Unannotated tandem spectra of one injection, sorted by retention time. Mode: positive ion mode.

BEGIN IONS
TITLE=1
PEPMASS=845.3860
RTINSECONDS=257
70.0602 14
72.0755 3
86.0918 12
112.0830 7
120.0783 15
130.0638 6
136.0734 17
141.0991 5
159.0894 19
217.0800 4
229.1547 100
230.1571 15
231.1629 4
245.0762 8
267.1376 4
328.1165 5
455.1763 3
563.2124 3
843.1202 6
843.3691 17
843.6220 20
843.8797 18
END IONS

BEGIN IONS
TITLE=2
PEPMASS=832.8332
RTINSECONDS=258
70.0601 10
72.0756 3
86.0913 8
183.1474 3
217.0826 3
226.0832 3
229.1541 100
230.1566 16
245.0784 5
312.1557 3
340.1519 8
342.0937 3
360.1070 7
409.1712 4
412.1870 4
442.1556 7
455.1792 13
523.2142 3
541.2241 7
584.2237 5
656.2546 4
699.2477 5
END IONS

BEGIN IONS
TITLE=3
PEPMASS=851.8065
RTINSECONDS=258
70.0591 14
116.0651 6
136.0693 7
187.1075 6
229.1540 100
230.1542 13
327.1695 6
340.1534 6
350.1995 6
455.1759 6
470.1626 6
503.1721 9
639.2193 18
639.7114 17
640.2148 6
674.7361 7
678.2389 5
802.8472 7
803.3075 10
805.8246 17
806.3214 7
808.0029 21
END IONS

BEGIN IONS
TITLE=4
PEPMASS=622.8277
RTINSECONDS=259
86.0925 55
102.0529 28
120.0769 66
136.0725 45
155.0817 21
159.0870 27
203.1186 24
240.0986 22
245.0800 35
258.1055 41
289.9446 19
326.1644 24
331.9586 36
351.9552 23
393.9691 51
413.9791 41
415.9763 37
455.9840 29
475.9994 40
477.9934 30
540.0038 100
558.0118 55
END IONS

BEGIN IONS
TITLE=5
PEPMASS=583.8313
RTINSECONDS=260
70.0597 22
84.0395 15
86.0917 71
129.0983 18
155.0782 26
183.0752 24
189.1215 17
200.1037 38
212.1027 100
214.1168 27
229.1545 18
280.1655 14
299.1690 19
314.1465 18
325.1545 18
325.1899 44
327.2048 15
385.2213 22
413.2157 18
453.2471 20
498.3046 14
526.3008 18
END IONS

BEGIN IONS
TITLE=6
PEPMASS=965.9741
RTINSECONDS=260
115.0838 16
136.0702 7
198.1241 15
203.1387 6
226.1181 100
227.1171 17
244.1293 7
261.1218 6
290.1494 7
324.1581 6
335.1724 6
341.1808 87
342.1847 22
355.1646 18
374.2169 6
446.1995 16
504.2580 11
666.2926 8
728.3574 8
729.3670 7
862.4102 15
864.4194 7
END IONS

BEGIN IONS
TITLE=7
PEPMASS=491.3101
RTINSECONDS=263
70.0600 29
84.0396 19
86.0918 100
102.0506 39
112.0829 20
155.0787 33
203.1366 17
211.1435 15
225.1701 70
242.1967 20
253.1658 36
256.1299 14
270.1935 21
284.1238 41
338.2565 14
355.2814 35
366.2538 32
383.2793 40
451.3432 16
468.3680 81
469.3730 25
479.3366 20
END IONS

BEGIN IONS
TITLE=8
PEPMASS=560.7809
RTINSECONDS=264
70.0608 8
84.0399 7
86.0910 19
101.0660 7
132.0989 17
136.0722 25
178.0861 9
185.0903 10
213.0859 17
223.1065 100
224.1110 11
240.1354 9
251.1019 34
252.1062 8
269.1245 7
270.1101 15
287.1361 32
293.1136 7
370.1715 11
380.1488 40
381.1493 7
398.1678 21
END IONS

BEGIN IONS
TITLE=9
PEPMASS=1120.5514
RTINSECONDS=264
223.1051 8
251.1032 13
287.1336 6
370.1695 5
380.1461 35
398.1676 29
399.1729 7
493.2306 10
497.2366 31
498.2376 8
610.3212 7
611.3146 7
628.3318 100
629.3336 29
630.3406 8
741.4136 15
742.4111 5
890.3871 11
891.3945 7
989.4540 14
990.4668 6
1120.5542 24
END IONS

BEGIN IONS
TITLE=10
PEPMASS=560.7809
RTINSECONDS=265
70.0602 17
72.0747 7
86.0924 20
132.0994 16
136.0721 23
178.0855 7
185.0894 10
186.0869 9
213.0861 20
223.1066 100
224.1122 10
231.1710 9
251.1023 43
252.1051 7
269.1241 7
270.1089 18
287.1362 27
370.1732 10
380.1473 29
381.1485 8
398.1658 30
399.1703 9
END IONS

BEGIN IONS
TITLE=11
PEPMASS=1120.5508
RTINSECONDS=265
223.1079 9
251.1033 12
270.1081 5
287.1367 8
380.1476 28
381.1498 5
398.1676 32
399.1746 6
469.2390 6
493.2314 9
497.2350 27
498.2421 7
610.3229 8
611.3054 9
628.3306 100
629.3350 24
630.3323 6
741.4151 14
742.4180 4
890.3885 10
989.4575 10
1120.5421 9
END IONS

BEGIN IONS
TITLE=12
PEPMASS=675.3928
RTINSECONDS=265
86.0907 21
102.0497 13
120.0768 20
159.0913 8
161.0909 17
171.0751 56
189.0842 27
199.1806 17
213.0853 10
215.1385 11
227.1746 15
243.1350 23
245.1870 23
300.1199 100
301.1228 20
318.1299 72
319.1326 12
403.2200 14
413.2018 11
431.2150 40
432.2130 15
544.2984 10
END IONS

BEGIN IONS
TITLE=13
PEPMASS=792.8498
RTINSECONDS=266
70.0599 13
84.0389 10
86.0919 10
110.0677 9
136.0733 7
199.0747 7
216.0981 12
217.0827 8
226.1162 9
229.1535 100
230.1562 20
245.0793 15
246.0817 10
263.1400 28
312.1540 13
323.1703 9
340.1512 18
360.1068 8
455.1790 25
460.1700 7
584.2269 8
585.3017 7
END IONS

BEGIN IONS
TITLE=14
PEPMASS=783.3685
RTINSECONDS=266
86.0925 4
101.0656 19
181.0965 5
183.1477 65
205.0965 7
211.1422 31
213.0864 4
241.0790 16
243.1332 5
318.1790 23
341.1456 6
351.1288 8
352.1152 7
369.1392 100
370.1412 16
415.2336 49
416.2368 12
421.1742 12
466.1944 33
467.1961 5
551.2804 7
579.2756 5
END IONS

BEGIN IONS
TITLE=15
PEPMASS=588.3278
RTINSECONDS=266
74.0530 5
86.0913 33
110.0720 7
120.0780 32
129.1061 10
130.0863 6
136.0716 5
140.0691 9
160.0936 5
199.1787 26
203.1029 52
204.1018 8
215.1400 6
227.1744 15
231.0966 100
232.0990 11
233.1662 15
245.1872 14
249.1717 6
261.1578 6
344.1803 43
345.1846 6
END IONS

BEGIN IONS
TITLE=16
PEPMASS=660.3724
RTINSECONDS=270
70.0593 15
101.0672 72
120.0786 20
143.1155 24
167.0803 10
171.1107 35
173.1289 16
185.0893 14
215.1374 100
216.1473 11
219.1530 8
231.1117 10
245.1265 11
248.1411 10
271.1634 9
280.1641 16
298.1774 11
299.1703 79
300.1801 11
362.2121 23
415.2553 25
446.2419 14
END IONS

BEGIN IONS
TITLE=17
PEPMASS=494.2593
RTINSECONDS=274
70.0596 23
86.0922 66
90.0495 12
110.0673 100
120.0774 13
136.0731 24
152.0817 11
155.0790 27
166.0592 12
167.0915 17
179.0902 12
197.1016 27
203.1384 12
207.1228 24
208.0702 17
225.0973 99
226.1033 21
235.1202 29
277.1173 14
372.1694 27
414.1776 12
424.7059 12
END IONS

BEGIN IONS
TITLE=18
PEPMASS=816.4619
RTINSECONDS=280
86.0922 38
130.0609 15
159.0902 53
187.0858 15
269.1591 17
272.1754 100
273.1764 24
287.1721 28
297.1567 43
300.1701 47
301.1738 14
315.1684 46
400.2595 24
410.2341 14
428.2505 26
483.2340 37
484.2421 15
501.2491 28
586.3376 20
596.3245 19
614.3297 19
816.4631 20
END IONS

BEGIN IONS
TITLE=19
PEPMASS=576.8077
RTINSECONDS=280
72.0766 8
84.0774 6
86.0919 7
102.0503 5
110.0698 5
120.0776 100
121.0813 7
129.0980 9
159.0895 8
201.1208 5
219.1503 38
230.0760 11
233.1602 5
247.1460 8
251.1178 6
271.1769 14
288.2016 5
329.1485 6
400.2218 6
451.2281 7
564.3150 19
565.3188 7
END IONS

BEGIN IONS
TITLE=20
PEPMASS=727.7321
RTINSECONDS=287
86.0915 16
101.0676 7
120.0785 30
129.0995 7
136.0715 19
187.1422 100
188.1460 9
215.1404 10
230.0761 10
249.1586 6
261.1230 5
261.1602 6
262.1212 6
265.1186 7
277.1560 5
293.1118 8
349.1483 10
377.1516 10
378.1462 5
389.2226 6
436.7737 8
490.2290 7
END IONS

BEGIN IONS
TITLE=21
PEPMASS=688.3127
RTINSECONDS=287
104.0493 41
129.0620 8
130.0639 13
132.0798 7
159.0902 100
160.0921 10
212.1049 12
240.0991 33
241.1011 8
290.1331 16
291.1348 7
295.1416 13
301.1541 39
302.1572 11
318.1274 19
318.1856 16
319.1805 5
343.1433 8
371.1391 24
529.2255 10
557.2197 28
558.2260 8
END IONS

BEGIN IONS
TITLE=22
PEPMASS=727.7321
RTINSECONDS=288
84.0395 5
86.0920 26
120.0781 34
129.0989 10
136.0711 18
142.1196 5
143.1154 6
173.0525 7
187.1427 100
188.1472 10
215.1398 16
230.0765 25
249.1567 9
262.1187 5
265.1179 7
293.1085 5
316.1495 7
330.1659 5
349.1514 11
377.1458 13
389.2207 7
658.4028 5
END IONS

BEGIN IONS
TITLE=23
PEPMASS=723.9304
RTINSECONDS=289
86.0918 31
101.0660 14
120.0783 29
129.0966 9
177.1011 10
187.1437 100
188.1436 13
203.0658 11
215.1363 16
229.1547 21
230.0782 21
249.1623 10
262.1187 9
265.1193 12
277.1543 11
316.1523 18
349.1519 19
371.2451 8
377.1483 22
484.3234 9
523.3229 15
524.3324 8
END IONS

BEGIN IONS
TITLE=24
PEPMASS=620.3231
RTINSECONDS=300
120.0780 42
162.0919 15
207.1109 100
227.1259 15
235.1070 30
329.1519 20
393.9710 16
397.2106 15
455.9952 26
475.9924 50
478.0030 16
540.0068 94
558.0222 29
END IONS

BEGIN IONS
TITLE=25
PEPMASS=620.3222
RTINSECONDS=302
86.0962 31
129.0982 39
136.0744 27
199.1804 28
409.2003 24
415.9824 29
455.9913 25
475.9923 41
477.9975 58
540.0049 78
558.0207 100
END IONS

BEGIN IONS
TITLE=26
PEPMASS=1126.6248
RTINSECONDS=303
237.1355 4
1027.5498 4
1126.6228 100
END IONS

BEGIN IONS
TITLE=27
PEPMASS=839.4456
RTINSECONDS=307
86.0921 15
120.0780 76
121.0801 11
129.1002 10
165.1007 42
166.0840 11
214.1573 9
248.1374 13
259.1088 25
276.1354 100
277.1373 35
279.1668 11
318.1879 8
364.1471 9
370.1751 9
389.2180 35
405.2134 8
498.2714 7
595.2838 8
613.2978 9
646.8263 8
726.3820 8
END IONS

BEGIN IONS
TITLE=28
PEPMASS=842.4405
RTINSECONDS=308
86.0926 12
120.0778 79
121.0810 7
129.0982 6
165.1005 37
166.0839 5
233.1633 7
242.1500 6
248.1414 8
259.1092 13
259.1396 4
261.1616 7
276.1343 100
277.1348 17
279.1715 9
364.1472 4
370.1738 10
372.1867 5
389.2187 23
498.2643 8
613.2953 7
839.4692 7
END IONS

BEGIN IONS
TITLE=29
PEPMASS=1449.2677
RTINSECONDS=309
264.1734 5
361.2240 5
438.2372 9
535.2939 17
537.2939 6
614.3288 21
615.3153 6
632.3450 25
633.3441 7
729.3932 100
730.3994 31
731.3929 9
732.3863 6
876.4547 10
END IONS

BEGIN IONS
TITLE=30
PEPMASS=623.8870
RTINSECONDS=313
70.0609 4
86.0910 6
110.0689 3
173.0837 3
181.0836 3
187.1427 6
247.1124 4
323.1466 4
325.1641 4
331.9463 5
353.1529 3
353.9551 3
393.9728 3
395.9653 3
413.9779 5
415.9697 4
455.9875 3
475.9970 4
477.9898 11
540.0069 16
558.0195 11
622.0296 100
END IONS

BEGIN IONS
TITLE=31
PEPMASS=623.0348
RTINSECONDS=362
86.0925 15
331.9549 14
413.9734 18
455.9870 20
477.9934 37
540.0079 100
541.0197 12
558.0128 24
623.0376 50
END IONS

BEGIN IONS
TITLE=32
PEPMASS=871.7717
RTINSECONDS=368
86.0920 29
104.0487 20
120.0773 11
127.0836 33
143.1145 29
171.1103 13
175.0886 60
189.0677 11
202.0844 14
203.0849 55
207.1116 11
246.0920 13
260.1068 100
302.1564 17
333.1263 11
345.1963 32
373.1926 19
716.9034 15
717.3964 23
717.9009 12
774.4054 11
831.4380 21
END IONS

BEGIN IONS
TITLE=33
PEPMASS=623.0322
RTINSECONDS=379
123.0407 16
136.0739 15
209.0742 15
325.1585 23
351.9585 21
413.9709 15
415.9731 16
455.9998 16
477.9836 25
540.0077 100
558.0208 23
623.0333 85
END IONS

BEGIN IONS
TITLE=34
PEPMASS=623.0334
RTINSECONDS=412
86.0923 21
123.0381 21
437.1981 30
455.9876 39
475.9909 33
477.9929 25
540.0061 100
558.0179 54
623.0275 62
END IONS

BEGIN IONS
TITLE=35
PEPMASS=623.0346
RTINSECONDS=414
99.0374 19
111.0749 20
123.0383 33
181.0856 29
393.9708 38
413.9751 31
415.9635 22
475.9973 30
477.9890 20
540.0036 100
558.0197 30
623.0326 87
END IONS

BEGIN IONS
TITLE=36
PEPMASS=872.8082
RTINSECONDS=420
84.0403 9
86.0911 13
101.0670 64
120.0760 26
129.0981 12
136.0700 12
155.0776 12
187.0684 9
187.1423 100
188.1477 19
215.1378 46
284.1229 45
318.1806 8
343.1984 15
350.1312 9
395.1597 9
419.1932 26
447.1871 25
448.1941 9
532.2757 9
722.3884 10
793.4432 14
END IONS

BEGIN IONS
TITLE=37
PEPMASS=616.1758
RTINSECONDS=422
123.0404 5
137.0530 6
169.0799 6
210.0813 5
223.0934 5
367.2084 6
555.1879 5
557.1625 47
558.1717 14
614.1881 8
616.1772 100
END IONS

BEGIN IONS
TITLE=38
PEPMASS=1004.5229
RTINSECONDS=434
84.0397 17
101.0665 56
104.0486 9
120.0774 13
136.0728 77
155.0779 13
187.0715 13
187.1436 100
215.1367 44
230.1482 10
267.1154 25
283.1291 51
284.1249 31
295.1129 13
343.1948 43
344.2035 10
395.1585 12
419.1935 19
447.1919 42
448.1917 16
532.2766 10
560.2729 22
END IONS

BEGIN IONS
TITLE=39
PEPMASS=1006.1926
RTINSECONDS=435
84.0403 14
101.0669 58
120.0772 14
129.0993 24
136.0732 82
137.0763 12
187.1438 100
188.1468 14
215.1394 49
267.1160 26
283.1281 38
284.1251 33
295.1126 13
343.1971 60
344.2019 16
347.1728 12
350.1326 16
419.1964 18
447.1877 36
560.2714 18
661.3181 13
789.4181 14
END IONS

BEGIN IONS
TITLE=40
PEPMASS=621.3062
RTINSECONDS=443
99.0425 37
105.0656 32
123.0388 41
155.0086 40
193.0841 33
211.0968 34
337.1186 34
361.2794 74
455.9948 36
457.9822 40
477.9834 62
540.0034 100
541.0112 33
END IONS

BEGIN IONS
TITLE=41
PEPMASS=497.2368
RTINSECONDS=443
107.0806 19
121.0618 42
135.0771 13
151.0889 13
171.0784 24
179.0858 38
185.0577 14
205.0647 39
247.1452 13
249.1262 10
251.1432 15
260.1206 17
261.1255 17
265.1585 54
266.1616 10
275.1435 100
276.1494 22
293.1539 70
295.1494 31
296.1593 11
313.1600 29
361.1453 15
END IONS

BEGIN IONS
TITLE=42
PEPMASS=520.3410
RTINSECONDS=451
86.0923 10
104.1033 33
105.1070 2
124.9974 8
166.0623 2
184.0721 100
185.0747 6
258.1108 3
337.2774 5
502.3326 2
520.3419 10
END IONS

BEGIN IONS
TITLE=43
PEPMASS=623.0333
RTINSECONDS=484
123.0401 41
137.0554 26
183.0581 24
255.1161 25
277.1380 20
323.1487 19
329.1562 20
351.9574 33
393.9746 45
415.9706 40
475.9982 26
477.9846 44
540.0049 100
541.0030 29
558.0179 46
623.0298 82
END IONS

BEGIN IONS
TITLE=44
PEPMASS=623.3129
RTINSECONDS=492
95.0833 51
97.0613 35
123.0361 36
125.9873 33
137.0539 37
209.0784 55
223.0929 35
245.9375 39
265.1449 39
283.0174 93
309.1385 33
323.1430 35
331.9552 33
341.3059 43
413.9761 48
475.9980 33
540.0023 100
558.0145 70
END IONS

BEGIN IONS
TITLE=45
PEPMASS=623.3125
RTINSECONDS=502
97.0617 20
101.0545 22
123.0399 52
163.0736 20
203.0494 21
223.0953 22
253.1435 26
265.0084 35
283.0163 56
341.3066 57
379.1696 19
443.2531 46
455.9820 18
461.2634 32
475.9874 20
477.9831 32
496.2625 19
540.0054 100
558.0197 22
623.3125 25
END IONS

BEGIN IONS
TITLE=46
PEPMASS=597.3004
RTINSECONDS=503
123.0372 11
135.0771 7
181.0843 6
195.0933 5
209.0807 13
279.1239 8
293.1357 7
341.1562 6
341.3056 100
342.3093 6
351.1814 6
END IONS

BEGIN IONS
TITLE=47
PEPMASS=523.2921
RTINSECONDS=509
85.0989 2
86.0915 5
88.0346 3
98.9815 4
104.1037 45
106.0460 2
123.0406 2
124.9958 6
155.0079 4
173.0210 3
184.0719 100
185.0732 5
258.1089 4
341.3060 40
342.3117 6
354.3022 5
506.3624 5
END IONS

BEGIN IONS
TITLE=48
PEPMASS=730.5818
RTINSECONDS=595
83.0815 6
95.0813 10
111.1117 6
121.0944 6
123.0392 16
124.9991 6
137.0572 10
181.0854 7
184.0732 100
195.0976 8
209.0802 14
223.0919 8
253.1080 6
265.1432 5
294.3116 8
337.2749 21
339.2883 29
340.2924 6
353.1609 6
382.2251 6
411.2032 6
543.4951 6
END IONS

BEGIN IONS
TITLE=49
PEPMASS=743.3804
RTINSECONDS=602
123.0384 12
124.9983 3
137.0561 8
181.0819 7
184.0725 100
185.0751 5
193.1211 4
195.0999 4
197.0728 5
207.1030 3
209.0767 6
211.0898 4
223.0960 5
237.1063 6
255.1189 5
295.1476 4
307.1483 4
325.1684 5
369.1720 4
381.1967 4
425.2136 4
605.5508 14
END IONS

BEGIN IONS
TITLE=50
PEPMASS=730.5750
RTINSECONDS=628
93.0652 7
121.0939 8
123.0391 31
123.1150 8
137.0515 7
146.9776 7
179.0638 8
181.0820 8
184.0734 100
209.0781 7
221.1133 8
237.1121 9
239.1125 8
292.2986 8
329.1581 8
337.2717 28
338.2829 7
339.2912 43
340.2935 10
383.1723 7
409.1809 7
431.3516 7
END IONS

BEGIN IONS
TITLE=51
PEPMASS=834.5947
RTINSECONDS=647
123.0383 18
146.9789 8
181.0821 7
184.0717 100
197.0771 6
209.0775 8
211.0952 6
236.2373 71
237.2417 16
252.2692 8
254.2489 14
264.2704 74
265.2697 14
267.1176 6
282.2802 12
341.1590 8
427.2339 6
455.2271 7
462.4670 7
474.4706 9
492.4776 59
493.4829 20
END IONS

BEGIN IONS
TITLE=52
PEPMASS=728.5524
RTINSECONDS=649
123.0401 11
137.0569 9
146.9778 19
181.0816 13
184.0714 100
237.1107 14
251.1247 11
255.1164 11
294.3155 10
307.1529 10
313.1600 9
337.2755 31
338.2860 7
339.2911 38
340.2922 13
365.1953 7
381.1902 9
392.2923 8
413.2120 8
523.4692 9
524.4708 7
545.4624 9
END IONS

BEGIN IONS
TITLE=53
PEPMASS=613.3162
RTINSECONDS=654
96.0400 5
121.0591 8
123.0384 15
126.0511 13
137.0544 11
138.0528 99
139.0553 7
168.0656 15
181.0814 9
186.0748 6
195.1008 8
197.0758 6
204.0889 11
237.1074 7
252.2683 20
255.1186 7
264.2691 100
265.2723 16
282.2826 9
502.4935 6
520.5057 14
521.5126 6
END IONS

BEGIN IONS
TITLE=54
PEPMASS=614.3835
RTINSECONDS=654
123.0383 8
126.0516 11
133.0965 3
137.0546 4
138.0523 85
139.0558 7
144.0621 6
168.0650 16
181.0816 9
186.0755 3
204.0875 15
209.0770 5
237.1082 5
252.2694 12
264.2688 100
265.2716 20
282.2787 17
295.1523 5
311.1461 4
366.1378 5
502.5081 4
520.5116 10
END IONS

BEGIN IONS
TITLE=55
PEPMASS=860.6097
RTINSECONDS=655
123.0376 3
137.0537 2
184.0717 34
185.0763 3
250.2535 6
255.1248 3
256.2619 2
262.2532 100
263.2567 21
264.2699 3
280.2642 22
281.2665 3
488.4847 5
489.4870 2
500.4852 7
501.4874 3
502.5044 2
518.4930 32
519.4990 15
520.5063 2
842.6071 3
END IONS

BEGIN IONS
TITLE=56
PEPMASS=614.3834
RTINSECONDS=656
96.0402 3
97.0241 3
123.0396 4
126.0514 11
137.0552 2
138.0526 68
139.0556 6
144.0644 10
168.0641 15
181.0808 4
186.0758 8
204.0867 7
251.0920 3
251.1257 3
252.2694 16
255.1184 3
264.2694 100
265.2729 24
282.2791 13
283.2813 3
502.5007 3
520.5106 8
END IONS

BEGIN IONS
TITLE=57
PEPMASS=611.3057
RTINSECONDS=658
121.0587 6
123.0379 17
126.0510 8
137.0542 8
138.0522 61
144.0656 8
168.0656 17
181.0814 9
193.0840 10
195.0992 7
209.0757 10
223.0947 6
237.1118 7
252.2674 18
256.2615 6
264.2689 100
265.2726 11
282.2802 21
295.1514 6
321.1306 5
323.1441 6
351.2119 6
END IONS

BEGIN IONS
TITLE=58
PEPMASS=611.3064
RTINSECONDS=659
123.0370 23
123.0788 14
137.0544 17
138.0532 53
144.0609 10
168.0621 10
181.0861 18
193.0816 11
195.0988 9
197.0785 8
207.0977 9
207.1345 8
223.0909 13
237.1098 10
252.2656 13
253.1058 10
264.2697 100
265.2741 23
281.1390 8
282.2834 13
309.1318 10
367.1715 9
END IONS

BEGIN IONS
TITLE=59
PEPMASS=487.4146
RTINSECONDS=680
95.0822 4
123.0409 7
123.0764 5
125.0148 4
137.0570 9
209.0778 6
221.1114 3
223.0934 3
255.1180 3
485.3963 9
487.4140 100
END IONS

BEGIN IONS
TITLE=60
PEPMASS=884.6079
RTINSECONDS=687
123.0370 2
137.0546 2
181.0815 1
184.0729 12
193.0862 1
195.0996 1
209.0792 2
221.1094 1
223.0983 1
249.1058 1
255.1190 1
265.1491 1
267.1155 1
277.1402 1
283.0225 2
305.9758 2
341.3053 1
347.0962 1
365.1107 1
423.2067 1
453.2458 1
884.6059 100
END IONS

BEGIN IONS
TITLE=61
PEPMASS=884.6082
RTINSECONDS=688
123.0355 1
137.0563 2
183.0619 1
184.0726 11
185.0734 1
209.0767 2
223.0948 1
237.1100 2
251.1217 1
255.1233 1
269.1335 1
283.0208 1
295.1512 1
311.1492 1
323.1418 1
325.1645 1
347.0977 2
351.1775 1
365.1185 1
722.5463 1
723.5524 1
884.6080 100
END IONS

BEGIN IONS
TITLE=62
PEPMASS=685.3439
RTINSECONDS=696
121.0590 5
123.0379 16
137.0546 6
181.0818 6
183.0599 4
184.0720 100
197.0767 5
209.0781 5
221.0804 4
223.0930 11
237.1074 5
251.1307 4
253.1017 4
255.1221 7
267.1219 5
323.1407 4
325.1617 4
327.1373 4
329.1572 7
367.1710 5
381.1511 4
385.1918 4
END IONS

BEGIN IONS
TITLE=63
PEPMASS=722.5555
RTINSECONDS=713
95.0809 2
107.0823 2
119.0827 2
121.0981 2
123.0414 3
124.9965 2
135.1134 2
137.0558 2
184.0721 63
185.0757 5
209.0733 2
255.1208 2
266.2882 2
279.1184 2
279.2661 2
361.2776 9
364.2624 3
381.1925 2
421.2233 2
585.5312 3
720.5865 2
722.5555 100
END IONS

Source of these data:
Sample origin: Homo sapiens
Acquired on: maXis
Preparation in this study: Sputum extracted with ethyl acetate then methanol, diluted in methanol with ampicillin internal standard; Bruker maXis Impact II LC-MS/MS, Kinetex C18 UPLC column, 14 min water-acetonitrile gradient.
Material: sputum
Extract: ethyl acetate and methanol
Method: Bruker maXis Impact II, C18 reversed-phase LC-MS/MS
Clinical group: cystic fibrosis
Title: Longitudinal CF Sputum Samples
Keywords: Cystic Fibrosis
